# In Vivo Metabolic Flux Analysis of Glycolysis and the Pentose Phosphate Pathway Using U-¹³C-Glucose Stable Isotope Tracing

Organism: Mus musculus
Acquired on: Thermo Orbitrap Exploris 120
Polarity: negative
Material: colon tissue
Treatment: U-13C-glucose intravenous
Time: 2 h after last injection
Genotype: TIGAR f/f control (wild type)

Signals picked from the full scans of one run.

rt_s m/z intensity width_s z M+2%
285 83.0138 2.4e6 4 - -
285 201.0710 1.7e6 3 1 -
285 141.0170 1.7e6 3 1 -
285 175.0249 1.7e6 2 1 -
285 75.0088 1.7e6 4 - -
285 185.0762 1.6e6 2 - -
285 265.1479 1.5e6 4 1 -
285 359.1194 1.5e6 2 - -
285 182.0662 1.5e6 2 - -
285 131.0463 1.5e6 3 - -
285 237.0915 1.4e6 3 1 -
285 73.0295 1.2e6 4 - -
285 118.0510 9.2e5 2 - -
285 294.9970 8.0e5 3 1 55
285 113.0357 6.8e5 2 - -
285 222.0619 6.5e5 2 - -
285 244.1302 6.2e5 2 - -
285 113.0244 6.1e5 3 - -
285 366.1089 6.0e5 2 - -
285 134.0472 5.7e5 10 - -
285 279.9810 5.2e5 5 - -
285 88.0404 5.2e5 2 - -
285 225.0616 4.7e5 2 - -
285 412.9333 4.4e5 3 - -
285 198.0610 3.3e5 4 - -
285 145.0143 3.2e5 3 - -
285 105.0193 3.2e5 2 - -
285 293.1754 3.2e5 4 - -
285 103.0037 2.9e5 4 - -
285 167.0657 2.7e5 2 - -
285 339.1999 2.7e5 3 - -
285 318.9477 2.3e5 3 - -
286 178.0721 1.1e6 2 1 -
286 217.1194 7.0e5 2 - -
286 183.0694 6.5e5 2 - -
286 152.9959 4.0e5 2 - -
286 405.2680 3.8e5 4 - -
286 471.9568 3.5e5 3 - -
286 417.5714 3.0e5 3 - -
286 81.0346 2.9e5 2 - -
286 494.9363 2.8e5 5 - -
286 413.9309 2.6e5 3 - -
286 146.0823 2.3e5 3 - -
286 298.0239 6.4e5 3 - -
286 411.9356 5.3e5 3 - -
286 493.9385 4.1e5 4 - -
286 325.1843 3.8e5 2 - -
286 317.9767 3.4e5 11 - -
286 523.2256 2.9e5 2 - -
286 221.0124 2.3e5 3 - -
286 99.9258 3.8e5 15 - -
286 72.9931 3.6e5 4 - -
286 140.0119 3.2e5 1 - -
286 193.0353 3.2e5 1 - -
286 316.9789 3.0e5 4 - -
286 152.0467 3.0e5 3 - -
287 274.1773 9.7e5 1 - -
287 168.9893 5.2e5 8 - -
287 321.0830 2.4e5 2 - -
287 101.0245 1.8e6 2 - -
287 242.9602 5.6e5 5 - -
287 276.9869 3.2e5 5 - -
287 71.0139 1.4e6 1 - -
287 261.0286 5.4e5 2 - -
288 134.8947 7.4e5 1 - -
288 116.0717 5.0e5 3 - -
288 88.0404 2.9e5 2 - -
288 191.9838 8.9e5 7 - -
288 111.0088 5.7e5 2 - -
288 215.9970 2.7e5 2 - -
289 136.8917 3.8e5 3 - -
289 192.9114 2.8e5 2 - -
289 141.0169 1.9e6 8 - -
289 176.8953 2.8e5 2 - -
290 112.0517 1.2e6 9 - -
290 228.9446 3.0e5 4 - -
290 190.9860 3.4e5 12 - -
290 176.8953 3.2e5 3 - -
290 217.8539 3.3e5 4 - -
291 88.0404 3.0e5 2 - -
291 99.0087 4.3e5 2 - -
292 89.0244 1.4e6 1 - -
292 111.0088 4.6e5 3 - -
292 471.9566 2.8e5 3 - -
293 147.0299 2.2e6 3 - -
293 129.0194 1.4e6 4 1 -
293 215.0328 1.1e6 2 1 38
293 295.9948 8.3e5 3 1 -
293 99.0087 5.2e5 2 - -
293 89.0244 1.3e6 1 - -
293 87.0087 1.3e6 5 1 -
293 260.9708 6.1e5 3 1 -
293 279.9811 4.5e5 2 1 -
293 195.0510 4.1e5 3 - -
293 472.9539 2.5e5 3 - -
293 236.9713 2.0e6 25 - -
293 117.9287 1.2e6 5 - -
293 134.0472 3.1e5 2 - -
294 192.9113 3.2e5 2 - -
295 192.9114 4.1e5 5 - -
